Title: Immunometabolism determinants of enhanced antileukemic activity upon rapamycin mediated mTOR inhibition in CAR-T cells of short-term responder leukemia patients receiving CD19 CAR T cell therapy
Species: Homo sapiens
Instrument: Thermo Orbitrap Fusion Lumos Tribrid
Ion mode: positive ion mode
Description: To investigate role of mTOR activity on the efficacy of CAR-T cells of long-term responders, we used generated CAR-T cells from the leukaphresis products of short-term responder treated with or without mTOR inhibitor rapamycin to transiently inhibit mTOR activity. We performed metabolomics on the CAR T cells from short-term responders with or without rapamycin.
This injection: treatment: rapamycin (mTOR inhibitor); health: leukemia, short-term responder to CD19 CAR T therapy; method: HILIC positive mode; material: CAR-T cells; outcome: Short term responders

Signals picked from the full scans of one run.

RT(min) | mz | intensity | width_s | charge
5.28 | 87.0634 | 1.7e5 | 26 | -
5.28 | 799.6389 | 1.2e5 | 18 | -
5.29 | 611.5398 | 2.6e5 | 14 | -
5.29 | 267.2069 | 1.9e5 | 39 | -
5.29 | 392.2924 | 1.5e5 | 9 | -
5.29 | 242.2843 | 1.3e5 | 22 | -
5.29 | 570.4580 | 1.2e5 | 3 | -
5.30 | 86.9520 | 1.3e5 | 14 | -
5.30 | 502.2931 | 1.2e5 | 5 | -
5.31 | 99.0552 | 8.0e5 | 4 | -
5.31 | 780.5886 | 6.4e5 | 20 | -
5.31 | 103.1247 | 3.1e5 | 31 | -
5.31 | 299.0619 | 1.5e5 | 8 | -
5.31 | 86.9534 | 1.3e5 | 7 | -
5.31 | 274.1650 | 1.2e5 | 18 | -
5.32 | 778.5732 | 1.2e6 | 24 | -
5.32 | 293.2227 | 1.1e5 | 13 | -
5.32 | 152.1070 | 1.1e5 | 12 | -
5.33 | 468.3894 | 2.1e5 | 48 | -
5.34 | 744.5902 | 8.7e5 | 22 | -
5.34 | 81.0447 | 8.1e5 | 6 | -
5.34 | 770.6033 | 5.4e5 | 30 | -
5.34 | 72.0807 | 1.2e5 | 104 | -
5.35 | 99.0553 | 8.2e5 | 6 | -
5.35 | 100.0757 | 6.7e5 | 8 | -
5.35 | 181.1700 | 1.2e5 | 12 | -
5.36 | 764.5580 | 2.3e5 | 15 | -
5.36 | 153.0910 | 1.3e5 | 7 | -
5.37 | 214.9875 | 1.5e5 | 7 | -
5.38 | 681.4842 | 1.7e5 | 15 | -
5.38 | 102.1344 | 1.2e5 | 6 | -
5.39 | 137.0457 | 1.0e6 | 2 | -
5.39 | 780.5527 | 3.6e5 | 17 | 1
5.39 | 798.5990 | 3.2e5 | 20 | -
5.39 | 771.6080 | 2.9e5 | 22 | -
5.39 | 773.6245 | 2.8e5 | 14 | -
5.39 | 793.5569 | 1.3e5 | 7 | -
5.39 | 408.3689 | 1.2e5 | 8 | -
5.39 | 123.0916 | 1.2e5 | 25 | -
5.40 | 816.6440 | 5.3e5 | 21 | 1
5.40 | 716.5587 | 3.4e5 | 20 | -
5.40 | 109.0648 | 1.6e5 | 4 | -
5.40 | 203.2200 | 1.6e5 | 7 | -
5.40 | 803.6343 | 1.5e5 | 13 | -
5.40 | 496.4212 | 1.3e5 | 5 | -
5.41 | 139.1229 | 8.6e5 | 35 | -
5.41 | 153.1386 | 1.7e5 | 24 | -
5.41 | 87.0440 | 1.4e5 | 16 | -
5.41 | 795.5708 | 1.3e5 | 6 | -
5.41 | 355.0699 | 4.2e5 | 193 | 1
5.41 | 740.5571 | 2.3e5 | 28 | -
5.41 | 115.0632 | 2.0e5 | 19 | -
5.41 | 217.0146 | 1.4e5 | 10 | -
5.42 | 800.6154 | 6.6e5 | 17 | 1
5.42 | 72.0807 | 1.1e5 | 4 | -
5.43 | 802.6298 | 3.5e5 | 17 | -
5.43 | 609.5241 | 2.0e5 | 20 | -
5.43 | 717.5612 | 1.6e5 | 17 | -
5.43 | 94.0651 | 1.4e5 | 4 | -
5.43 | 665.4604 | 1.3e5 | 11 | -
5.43 | 815.6959 | 1.2e5 | 4 | -
5.44 | 738.5430 | 5.7e5 | 17 | 1
5.44 | 774.6367 | 5.4e5 | 18 | 1
5.44 | 772.6211 | 5.3e5 | 20 | -
5.44 | 583.5086 | 4.3e5 | 16 | -
5.44 | 87.3998 | 2.8e5 | 15 | -
5.45 | 799.6023 | 1.6e5 | 19 | -
5.46 | 97.0760 | 6.7e5 | 13 | -
5.46 | 146.1175 | 3.5e5 | 18 | -
5.46 | 290.2692 | 2.1e5 | 132 | -
5.46 | 771.5703 | 1.5e5 | 3 | -
5.46 | 610.1841 | 1.4e5 | 8 | -
5.47 | 484.2819 | 2.8e5 | 24 | -
5.47 | 211.1441 | 1.5e5 | 12 | -
5.47 | 187.9569 | 1.4e5 | 11 | -
5.47 | 293.1752 | 1.3e5 | 9 | -
5.47 | 736.5290 | 1.2e5 | 7 | -
5.48 | 146.9874 | 2.0e5 | 9 | -
5.48 | 256.1756 | 1.3e5 | 5 | -
5.48 | 556.4416 | 1.2e5 | 5 | -
5.49 | 773.5875 | 3.5e5 | 22 | -
5.49 | 145.0971 | 1.7e5 | 9 | -
5.49 | 137.0709 | 1.4e5 | 6 | -
5.49 | 87.5114 | 1.4e5 | 14 | -
5.49 | 430.3888 | 1.4e5 | 5 | -
5.49 | 397.9627 | 1.4e5 | 15 | -
5.49 | 101.0597 | 1.2e5 | 12 | -
5.50 | 81.0447 | 9.3e5 | 16 | -
5.50 | 100.0757 | 8.7e5 | 20 | -
5.50 | 719.5777 | 8.7e5 | 23 | -
5.50 | 75.0997 | 7.2e5 | 19 | -
5.50 | 178.2866 | 3.1e5 | 5 | -
5.50 | 584.5121 | 2.1e5 | 14 | -
5.50 | 157.1335 | 1.9e5 | 24 | -
5.50 | 87.4015 | 1.6e5 | 10 | -
5.50 | 254.0178 | 1.6e5 | 20 | -
5.50 | 258.2064 | 1.3e5 | 5 | -
5.50 | 87.1760 | 1.1e5 | 8 | -
5.50 | 103.1339 | 1.1e5 | 3 | -
5.51 | 268.1042 | 1.3e6 | 17 | -
5.51 | 438.3790 | 2.7e5 | 32 | -
5.51 | 361.2737 | 2.4e5 | 20 | -
5.51 | 119.0855 | 1.1e5 | 18 | -
5.52 | 87.7355 | 1.2e5 | 12 | -
5.53 | 87.6239 | 1.7e5 | 18 | -
5.53 | 87.6254 | 1.5e5 | 16 | -
5.53 | 80.5029 | 1.5e5 | 11 | -
5.53 | 531.4080 | 1.3e5 | 14 | -
5.54 | 364.2610 | 2.7e5 | 6 | -
5.54 | 118.0862 | 1.3e5 | 7 | -
5.54 | 80.5042 | 1.2e5 | 12 | -
5.54 | 183.1016 | 1.2e5 | 11 | -
5.55 | 111.0552 | 7.1e5 | 27 | -
5.55 | 269.1075 | 1.8e5 | 15 | -
5.55 | 814.6882 | 1.5e5 | 10 | -
5.55 | 137.1073 | 1.4e5 | 14 | -
5.55 | 496.4206 | 1.2e5 | 8 | -
5.55 | 745.5582 | 1.2e5 | 3 | -
5.56 | 98.9842 | 2.0e5 | 36 | -
5.56 | 180.1020 | 1.5e5 | 12 | -
5.56 | 194.1175 | 1.3e5 | 16 | -
5.57 | 754.5720 | 1.1e6 | 37 | 1
5.57 | 551.6317 | 2.5e5 | 27 | -
5.57 | 723.5142 | 1.7e5 | 19 | -
5.57 | 302.3055 | 1.7e5 | 19 | -
5.57 | 452.3947 | 1.5e5 | 10 | -
5.57 | 230.2480 | 1.5e5 | 70 | -
5.57 | 214.9875 | 1.3e5 | 7 | -
5.57 | 140.0019 | 1.1e5 | 10 | -
5.58 | 196.1260 | 1.5e5 | 6 | -
5.58 | 530.2876 | 1.3e5 | 6 | -
5.59 | 772.5840 | 7.4e5 | 22 | -
5.59 | 336.2019 | 1.3e5 | 5 | -
5.59 | 430.3891 | 1.2e5 | 6 | -
5.60 | 748.6175 | 6.4e5 | 19 | -
5.60 | 782.6054 | 2.2e5 | 17 | -
5.60 | 756.5865 | 2.2e5 | 13 | -
5.60 | 84.0637 | 1.7e5 | 28 | -
5.60 | 199.1805 | 1.7e5 | 21 | -
5.60 | 87.0441 | 1.2e5 | 38 | -
5.61 | 74.0982 | 2.5e5 | 11 | -
5.62 | 203.2198 | 1.6e5 | 14 | -
5.62 | 270.1449 | 1.3e5 | 9 | -
5.62 | 230.0040 | 1.2e5 | 7 | -
5.63 | 137.0516 | 4.8e5 | 10 | -
5.63 | 424.3634 | 2.2e5 | 31 | -
5.63 | 84.6223 | 1.5e5 | 23 | -
5.63 | 128.0818 | 1.2e5 | 3 | -
5.64 | 159.0277 | 3.2e5 | 13 | -
5.64 | 102.1321 | 2.6e5 | 4 | -
5.64 | 749.6236 | 2.4e5 | 17 | -
5.64 | 162.0662 | 1.4e5 | 19 | -
5.64 | 154.1227 | 1.2e5 | 6 | -
5.64 | 74.0990 | 1.2e5 | 5 | -
5.65 | 217.1046 | 1.3e5 | 6 | -
5.66 | 306.0053 | 8.0e5 | 19 | 1
5.66 | 138.0428 | 6.5e5 | 15 | -
5.66 | 756.5522 | 2.8e5 | 26 | -
5.66 | 144.9910 | 1.7e5 | 6 | -
5.67 | 84.5092 | 8.6e5 | 16 | -
5.67 | 722.5108 | 4.6e5 | 22 | -
5.67 | 84.5108 | 4.0e5 | 15 | -
5.67 | 712.5268 | 2.6e5 | 12 | -
5.67 | 691.5463 | 2.0e5 | 22 | -
5.67 | 818.6381 | 1.7e5 | 18 | -
5.67 | 388.2543 | 1.6e5 | 26 | -
5.67 | 109.0648 | 1.2e5 | 5 | -
5.67 | 84.2854 | 1.1e5 | 8 | -
5.68 | 111.0552 | 9.0e5 | 6 | -
5.68 | 178.2862 | 3.2e5 | 5 | -
5.68 | 302.3061 | 1.3e5 | 5 | -
5.68 | 585.5234 | 1.3e5 | 7 | -
5.68 | 154.0863 | 1.3e5 | 7 | -
5.69 | 224.1759 | 2.0e5 | 42 | -
5.69 | 139.0501 | 1.9e5 | 17 | -
5.69 | 239.9943 | 1.6e5 | 14 | -
5.69 | 211.9929 | 1.3e5 | 3 | -
5.70 | 210.1336 | 9.0e5 | 31 | -
5.70 | 728.5570 | 5.4e5 | 21 | 1
5.70 | 84.6206 | 3.0e5 | 18 | -
5.70 | 336.2018 | 1.6e5 | 24 | -
5.70 | 212.1645 | 1.4e5 | 7 | -
5.70 | 143.0816 | 1.2e5 | 44 | -
5.71 | 103.1310 | 1.1e6 | 6 | -
5.71 | 95.0603 | 4.7e5 | 125 | -
5.71 | 273.0843 | 2.6e5 | 12 | -
5.71 | 256.1755 | 1.5e5 | 2 | -
5.72 | 242.2844 | 1.2e5 | 19 | -
5.73 | 147.9774 | 2.1e5 | 22 | -
5.73 | 196.1260 | 1.3e5 | 30 | -
5.74 | 81.0447 | 8.3e5 | 7 | -
5.74 | 139.1229 | 8.3e5 | 10 | -
5.74 | 116.1070 | 3.2e5 | 72 | -
5.74 | 732.5876 | 2.6e5 | 17 | -
5.74 | 88.1121 | 2.2e5 | 19 | -
5.74 | 262.1915 | 2.0e5 | 28 | -
5.75 | 284.3313 | 1.3e5 | 7 | -
5.76 | 272.1503 | 2.1e5 | 23 | -
5.76 | 790.5373 | 5.0e5 | 19 | -
5.76 | 690.5431 | 4.5e5 | 14 | -
